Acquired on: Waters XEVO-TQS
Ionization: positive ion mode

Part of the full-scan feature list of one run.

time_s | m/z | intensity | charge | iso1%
277 | 610.201 | 1.2e7 | - | -
277 | 760.683 | 9.8e6 | - | -
279 | 128.677 | 1.4e7 | - | -
279 | 128.741 | 1.4e7 | - | -
279 | 799.727 | 1.3e7 | - | -
279 | 542.158 | 1.3e7 | - | -
279 | 401.971 | 1.1e7 | - | -
279 | 349.223 | 1.1e7 | - | -
279 | 128.549 | 1.1e7 | - | -
279 | 487.877 | 1.0e7 | - | -
280 | 833.394 | 1.3e7 | - | -
282 | 128.613 | 1.3e7 | - | -
282 | 179.382 | 1.1e7 | - | -
283 | 833.074 | 1.2e7 | - | -
283 | 833.138 | 1.2e7 | - | -
284 | 542.222 | 1.3e7 | - | -
285 | 252.813 | 1.1e7 | - | -
287 | 388.656 | 1.2e7 | - | -
287 | 609.625 | 1.1e7 | - | -
288 | 250.573 | 1.2e7 | - | -
288 | 760.747 | 1.1e7 | - | -
288 | 460.095 | 1.1e7 | - | -
289 | 161.777 | 1.2e7 | - | -
289 | 760.555 | 1.2e7 | - | -
289 | 683.362 | 1.1e7 | - | -
289 | 760.619 | 1.1e7 | - | -
290 | 356.393 | 1.4e7 | - | -
290 | 362.794 | 1.3e7 | - | -
290 | 349.031 | 1.2e7 | - | -
290 | 402.035 | 1.2e7 | - | -
290 | 356.329 | 1.1e7 | - | -
290 | 609.561 | 1.0e7 | - | -
291 | 129.189 | 1.1e7 | - | -
291 | 349.159 | 1.1e7 | - | -
292 | 460.159 | 1.2e7 | - | -
293 | 800.111 | 1.2e7 | - | -
293 | 387.760 | 1.1e7 | - | -
296 | 253.133 | 1.1e7 | - | -
298 | 357.161 | 1.4e7 | - | -
298 | 578.132 | 1.0e7 | - | -
298 | 250.509 | 9.7e6 | - | -
300 | 358.249 | 1.1e7 | - | -
301 | 459.967 | 1.3e7 | - | -
302 | 460.287 | 1.1e7 | - | -
302 | 460.223 | 1.1e7 | - | -
303 | 534.413 | 1.3e7 | - | -
304 | 799.791 | 1.3e7 | - | -
304 | 460.352 | 1.2e7 | - | -
305 | 760.811 | 1.2e7 | - | -
306 | 833.074 | 1.2e7 | - | -
306 | 402.419 | 1.2e7 | - | -
306 | 542.030 | 1.2e7 | - | -
307 | 609.753 | 1.3e7 | - | -
307 | 609.561 | 1.1e7 | - | -
308 | 799.599 | 1.4e7 | - | -
308 | 609.625 | 1.3e7 | - | -
308 | 686.371 | 1.1e7 | - | -
308 | 334.756 | 1.1e7 | - | -
309 | 388.656 | 1.2e7 | - | -
309 | 402.163 | 1.2e7 | - | -
309 | 445.821 | 1.1e7 | - | -
309 | 578.068 | 1.1e7 | - | -
310 | 799.855 | 1.4e7 | - | -
310 | 609.689 | 1.3e7 | - | -
310 | 800.239 | 1.2e7 | - | -
311 | 445.949 | 1.1e7 | - | -
312 | 542.478 | 1.2e7 | - | -
312 | 460.031 | 1.2e7 | - | -
312 | 761.067 | 1.1e7 | - | -
313 | 761.003 | 1.1e7 | - | -
315 | 800.047 | 1.4e7 | - | -
315 | 800.367 | 1.1e7 | - | -
316 | 356.393 | 1.5e7 | - | -
316 | 578.260 | 1.2e7 | - | -
316 | 800.751 | 1.1e7 | - | -
318 | 362.794 | 1.2e7 | - | -
318 | 459.967 | 1.1e7 | - | -
320 | 387.760 | 1.2e7 | - | -
320 | 402.099 | 1.1e7 | - | -
321 | 610.073 | 1.4e7 | - | -
322 | 161.713 | 1.2e7 | - | -
323 | 686.435 | 1.1e7 | - | -
323 | 144.619 | 1.0e7 | - | -
325 | 542.030 | 1.1e7 | - | -
326 | 610.201 | 1.3e7 | - | -
326 | 833.906 | 1.3e7 | - | -
326 | 833.202 | 1.2e7 | - | -
326 | 534.413 | 1.2e7 | - | -
326 | 388.656 | 1.2e7 | - | -
326 | 833.394 | 1.1e7 | - | -
326 | 578.068 | 1.1e7 | - | -
326 | 402.099 | 1.1e7 | - | -
326 | 834.034 | 1.1e7 | - | -
329 | 609.625 | 1.5e7 | - | -
329 | 800.111 | 1.3e7 | - | -
329 | 516.426 | 1.1e7 | - | -
330 | 610.137 | 1.4e7 | - | -
330 | 402.035 | 1.4e7 | - | -
330 | 402.355 | 1.3e7 | - | -
330 | 162.161 | 1.3e7 | - | -
330 | 401.971 | 1.3e7 | - | -
331 | 610.265 | 1.3e7 | - | -
331 | 162.225 | 1.2e7 | - | -
333 | 622.106 | 1.2e7 | - | -
334 | 534.029 | 1.3e7 | - | -
335 | 542.286 | 1.5e7 | - | -
335 | 833.138 | 1.3e7 | - | -
337 | 622.170 | 1.3e7 | - | -
337 | 305.692 | 1.2e7 | - | -
339 | 357.161 | 1.2e7 | - | -
340 | 609.561 | 1.2e7 | - | -
340 | 534.349 | 1.2e7 | - | -
341 | 609.817 | 1.3e7 | - | -
342 | 161.713 | 1.4e7 | - | -
342 | 534.413 | 1.3e7 | - | -
342 | 516.106 | 1.2e7 | - | -
342 | 577.940 | 1.1e7 | - | -
343 | 534.093 | 1.3e7 | - | -
343 | 761.195 | 1.3e7 | - | -
344 | 831.538 | 1.3e7 | - | -
344 | 387.760 | 1.3e7 | - | -
345 | 239.818 | 1.2e7 | - | -
345 | 533.965 | 1.1e7 | - | -
346 | 832.946 | 1.3e7 | - | -
347 | 800.175 | 1.3e7 | - | -
347 | 445.885 | 1.2e7 | - | -
347 | 341.797 | 1.2e7 | - | -
348 | 800.111 | 1.2e7 | - | -
348 | 402.419 | 1.1e7 | - | -
349 | 402.099 | 1.3e7 | - | -
350 | 359.146 | 1.5e7 | - | -
350 | 799.855 | 1.4e7 | - | -
350 | 683.362 | 1.4e7 | - | -
350 | 799.663 | 1.3e7 | - | -
351 | 402.355 | 1.3e7 | - | -
351 | 542.286 | 1.2e7 | - | -
352 | 609.945 | 1.4e7 | - | -
352 | 446.013 | 1.2e7 | - | -
352 | 161.649 | 1.2e7 | - | -
353 | 800.495 | 1.1e7 | - | -
355 | 833.074 | 1.3e7 | - | -
355 | 833.330 | 1.3e7 | - | -
355 | 402.035 | 1.3e7 | - | -
356 | 445.949 | 1.3e7 | - | -
360 | 240.522 | 1.4e7 | - | -
360 | 515.978 | 1.4e7 | - | -
360 | 610.009 | 1.4e7 | - | -
360 | 622.298 | 1.1e7 | - | -
362 | 533.901 | 1.3e7 | - | -
362 | 534.413 | 1.3e7 | - | -
362 | 761.195 | 1.1e7 | - | -
363 | 799.535 | 1.5e7 | - | -
363 | 490.181 | 1.2e7 | - | -
364 | 578.388 | 1.4e7 | - | -
364 | 145.131 | 1.1e7 | - | -
366 | 799.919 | 1.4e7 | - | -
368 | 622.106 | 1.4e7 | - | -
368 | 609.945 | 1.3e7 | - | -
368 | 533.837 | 1.2e7 | - | -
369 | 490.117 | 1.3e7 | - | -
370 | 578.004 | 1.5e7 | - | -
371 | 750.762 | 1.3e7 | - | -
374 | 161.713 | 1.3e7 | - | -
374 | 831.538 | 1.3e7 | - | -
375 | 833.010 | 1.5e7 | - | -
375 | 832.690 | 1.5e7 | - | -
376 | 833.138 | 1.4e7 | - | -
376 | 534.349 | 1.4e7 | - | -
376 | 799.983 | 1.4e7 | - | -
377 | 609.689 | 1.2e7 | - | -
378 | 358.249 | 1.3e7 | - | -
380 | 162.225 | 1.4e7 | - | -
380 | 609.753 | 1.2e7 | - | -
381 | 832.626 | 1.5e7 | - | -
381 | 799.855 | 1.2e7 | - | -
382 | 799.919 | 1.2e7 | - | -
383 | 761.067 | 1.4e7 | - | -
383 | 402.227 | 1.3e7 | - | -
383 | 487.813 | 1.3e7 | - | -
383 | 800.047 | 1.3e7 | - | -
384 | 761.131 | 1.5e7 | - | -
384 | 578.004 | 1.4e7 | - | -
384 | 489.989 | 1.3e7 | - | -
384 | 799.663 | 1.3e7 | - | -
385 | 831.538 | 1.4e7 | - | -
385 | 402.355 | 1.2e7 | - | -
386 | 799.599 | 1.4e7 | - | -
386 | 750.826 | 1.3e7 | - | -
386 | 340.005 | 1.2e7 | - | -
387 | 750.954 | 1.3e7 | - | -
387 | 446.077 | 1.2e7 | - | -
387 | 622.362 | 1.2e7 | - | -
388 | 833.458 | 1.4e7 | - | -
388 | 750.890 | 1.3e7 | - | -
388 | 445.949 | 1.2e7 | - | -
389 | 799.535 | 1.3e7 | - | -
389 | 666.208 | 1.1e7 | - | -
391 | 832.882 | 1.5e7 | - | -
391 | 339.621 | 1.4e7 | - | -
391 | 161.649 | 1.4e7 | - | -
392 | 144.811 | 1.3e7 | - | -
392 | 144.875 | 1.2e7 | - | -
393 | 145.003 | 1.3e7 | - | -
395 | 402.227 | 1.2e7 | - | -
396 | 833.074 | 1.4e7 | - | -
396 | 144.939 | 1.3e7 | - | -
396 | 402.099 | 1.3e7 | - | -
397 | 342.117 | 1.3e7 | - | -
398 | 490.181 | 1.3e7 | - | -
400 | 356.393 | 1.4e7 | - | -
400 | 686.435 | 1.3e7 | - | -
400 | 487.813 | 1.3e7 | - | -
402 | 240.522 | 1.4e7 | - | -
402 | 666.272 | 1.2e7 | - | -
403 | 622.362 | 1.3e7 | - | -
403 | 459.839 | 1.2e7 | - | -
404 | 686.371 | 1.4e7 | - | -
406 | 610.137 | 1.3e7 | - | -
407 | 402.163 | 1.4e7 | - | -
409 | 356.521 | 1.4e7 | - | -
409 | 490.309 | 1.3e7 | - | -
409 | 761.195 | 1.3e7 | - | -
410 | 577.812 | 1.3e7 | - | -
410 | 621.978 | 1.2e7 | - | -
411 | 609.817 | 1.2e7 | - | -
412 | 268.498 | 1.2e7 | - | -
414 | 750.698 | 1.4e7 | - | -
414 | 446.077 | 1.3e7 | - | -
414 | 357.097 | 1.3e7 | - | -
416 | 798.319 | 1.3e7 | - | -
416 | 761.259 | 1.3e7 | - | -
417 | 666.272 | 1.3e7 | - | -
418 | 402.099 | 1.4e7 | - | -
419 | 139.689 | 1.3e7 | - | -
419 | 832.434 | 1.2e7 | - | -
420 | 709.990 | 1.3e7 | - | -
421 | 357.033 | 1.3e7 | - | -
422 | 445.885 | 1.3e7 | - | -
422 | 446.205 | 1.3e7 | - | -
424 | 239.818 | 1.4e7 | - | -
424 | 489.797 | 1.3e7 | - | -
424 | 402.227 | 1.3e7 | - | -
427 | 446.269 | 1.2e7 | - | -
428 | 666.016 | 1.3e7 | - | -
431 | 751.274 | 1.3e7 | - | -
432 | 402.291 | 1.3e7 | - | -
434 | 761.131 | 1.4e7 | - | -
434 | 446.141 | 1.4e7 | - | -
434 | 144.875 | 1.4e7 | - | -
434 | 710.246 | 1.3e7 | - | -
434 | 710.182 | 1.3e7 | - | -
434 | 710.310 | 1.2e7 | - | -
435 | 533.773 | 1.4e7 | - | -
435 | 268.434 | 1.3e7 | - | -
436 | 577.748 | 1.4e7 | - | -
436 | 402.099 | 1.4e7 | - | -
436 | 430.457 | 1.3e7 | - | -
437 | 118.113 | 1.4e7 | - | -
437 | 430.393 | 1.2e7 | - | -
438 | 533.709 | 1.2e7 | - | -
439 | 401.971 | 1.3e7 | - | -
439 | 798.831 | 1.3e7 | - | -
439 | 578.452 | 1.3e7 | - | -
440 | 621.786 | 1.3e7 | - | -
441 | 356.777 | 1.2e7 | - | -
442 | 445.885 | 1.3e7 | - | -
443 | 665.952 | 1.4e7 | - | -
443 | 402.035 | 1.4e7 | - | -
443 | 430.329 | 1.2e7 | - | -
445 | 145.131 | 1.4e7 | - | -
445 | 162.289 | 1.4e7 | - | -
447 | 387.824 | 1.4e7 | - | -
448 | 117.985 | 1.4e7 | - | -
449 | 339.365 | 1.4e7 | - | -
451 | 489.733 | 1.3e7 | - | -
452 | 761.067 | 1.5e7 | - | -
454 | 446.077 | 1.3e7 | - | -
454 | 340.133 | 1.3e7 | - | -
455 | 402.163 | 1.3e7 | - | -
456 | 761.131 | 1.2e7 | - | -
457 | 343.910 | 1.5e7 | - | -
459 | 489.797 | 1.4e7 | - | -
459 | 402.099 | 1.4e7 | - | -
459 | 665.888 | 1.3e7 | - | -
460 | 326.305 | 1.3e7 | - | -
461 | 343.782 | 1.4e7 | - | -
461 | 621.722 | 1.2e7 | - | -
461 | 751.274 | 1.2e7 | - | -
462 | 326.561 | 1.4e7 | - | -
462 | 326.433 | 1.4e7 | - | -
462 | 446.333 | 1.3e7 | - | -
462 | 402.227 | 1.2e7 | - | -
462 | 326.882 | 1.2e7 | - | -
464 | 144.811 | 1.5e7 | - | -
464 | 750.634 | 1.4e7 | - | -
464 | 144.683 | 1.2e7 | - | -
464 | 326.818 | 1.2e7 | - | -
465 | 709.925 | 1.5e7 | - | -
465 | 325.025 | 1.4e7 | - | -
465 | 490.437 | 1.3e7 | - | -
465 | 686.179 | 1.3e7 | - | -
466 | 144.747 | 1.5e7 | - | -
467 | 149.868 | 1.5e7 | - | -
467 | 750.570 | 1.3e7 | - | -
467 | 326.369 | 1.2e7 | - | -
467 | 150.317 | 1.2e7 | - | -
468 | 751.210 | 1.5e7 | - | -
469 | 710.182 | 1.4e7 | - | -
469 | 343.590 | 1.2e7 | - | -
471 | 665.760 | 1.3e7 | - | -
472 | 118.305 | 1.4e7 | - | -
472 | 754.026 | 1.3e7 | - | -
472 | 753.962 | 1.2e7 | - | -
474 | 144.683 | 1.4e7 | - | -
474 | 709.798 | 1.3e7 | - | -
474 | 751.274 | 1.1e7 | - | -
475 | 326.626 | 1.5e7 | - | -
475 | 326.498 | 1.4e7 | - | -
475 | 685.347 | 1.4e7 | - | -
475 | 326.754 | 1.4e7 | - | -
475 | 761.067 | 1.2e7 | - | -
476 | 326.882 | 1.3e7 | - | -
476 | 489.733 | 1.2e7 | - | -
477 | 578.516 | 1.4e7 | - | -
478 | 334.692 | 1.4e7 | - | -
478 | 754.282 | 1.3e7 | - | -
478 | 402.035 | 1.3e7 | - | -
478 | 685.859 | 1.2e7 | - | -
479 | 359.594 | 1.5e7 | - | -
479 | 754.346 | 1.3e7 | - | -
479 | 445.821 | 1.1e7 | - | -
482 | 710.310 | 1.5e7 | - | -
482 | 709.862 | 1.4e7 | - | -
482 | 322.977 | 1.3e7 | - | -
483 | 710.054 | 1.5e7 | - | -
483 | 322.913 | 1.4e7 | - | -
483 | 326.690 | 1.4e7 | - | -
483 | 322.785 | 1.3e7 | - | -
483 | 402.291 | 1.2e7 | - | -
483 | 239.946 | 1.2e7 | - | -
484 | 325.089 | 1.3e7 | - | -
485 | 445.949 | 1.4e7 | - | -
485 | 144.683 | 1.3e7 | - | -
485 | 343.654 | 1.2e7 | - | -
486 | 322.656 | 1.4e7 | - | -
487 | 710.182 | 1.5e7 | - | -
488 | 117.793 | 1.4e7 | - | -
488 | 233.480 | 1.4e7 | - | -
488 | 118.305 | 1.3e7 | - | -
489 | 751.210 | 1.3e7 | - | -
490 | 446.269 | 1.5e7 | - | -
490 | 161.584 | 1.4e7 | - | -
490 | 489.797 | 1.4e7 | - | -
490 | 754.410 | 1.1e7 | - | -
491 | 145.195 | 1.4e7 | - | -
491 | 577.684 | 1.3e7 | - | -
491 | 322.528 | 1.3e7 | - | -
492 | 324.449 | 1.4e7 | - | -
492 | 322.849 | 1.3e7 | - | -
493 | 709.990 | 1.5e7 | - | -
493 | 710.374 | 1.3e7 | - | -
493 | 324.321 | 1.1e7 | - | -
494 | 322.592 | 1.3e7 | - | -
494 | 709.798 | 1.2e7 | - | -
494 | 666.528 | 1.1e7 | - | -
495 | 144.939 | 1.5e7 | - | -
496 | 402.163 | 1.4e7 | - | -
497 | 710.438 | 1.3e7 | - | -
497 | 622.554 | 1.2e7 | - | -
498 | 754.090 | 1.3e7 | - | -
498 | 459.711 | 1.3e7 | - | -
498 | 685.859 | 1.2e7 | - | -
500 | 326.882 | 1.2e7 | - | -
501 | 326.818 | 1.3e7 | - | -
501 | 239.946 | 1.2e7 | - | -
501 | 387.952 | 1.0e7 | - | -
502 | 118.305 | 1.5e7 | - | -
502 | 327.074 | 1.1e7 | - | -
503 | 753.898 | 1.2e7 | - | -
503 | 666.528 | 1.1e7 | - | -
504 | 326.690 | 1.3e7 | - | -
504 | 181.303 | 1.3e7 | - | -
504 | 798.191 | 1.2e7 | - | -
504 | 236.168 | 1.2e7 | - | -
504 | 757.419 | 1.1e7 | - | -
505 | 402.035 | 1.3e7 | - | -
505 | 117.729 | 1.1e7 | - | -
506 | 750.570 | 1.2e7 | - | -
507 | 754.218 | 1.4e7 | - | -
507 | 710.502 | 1.3e7 | - | -
507 | 240.202 | 1.2e7 | - | -
507 | 401.971 | 1.2e7 | - | -
507 | 754.410 | 1.2e7 | - | -
507 | 235.464 | 1.1e7 | - | -
508 | 149.740 | 1.4e7 | - | -
509 | 487.365 | 1.2e7 | - | -
509 | 753.962 | 1.2e7 | - | -
509 | 798.255 | 1.1e7 | - | -
510 | 235.528 | 1.5e7 | - | -
510 | 234.184 | 1.2e7 | - | -
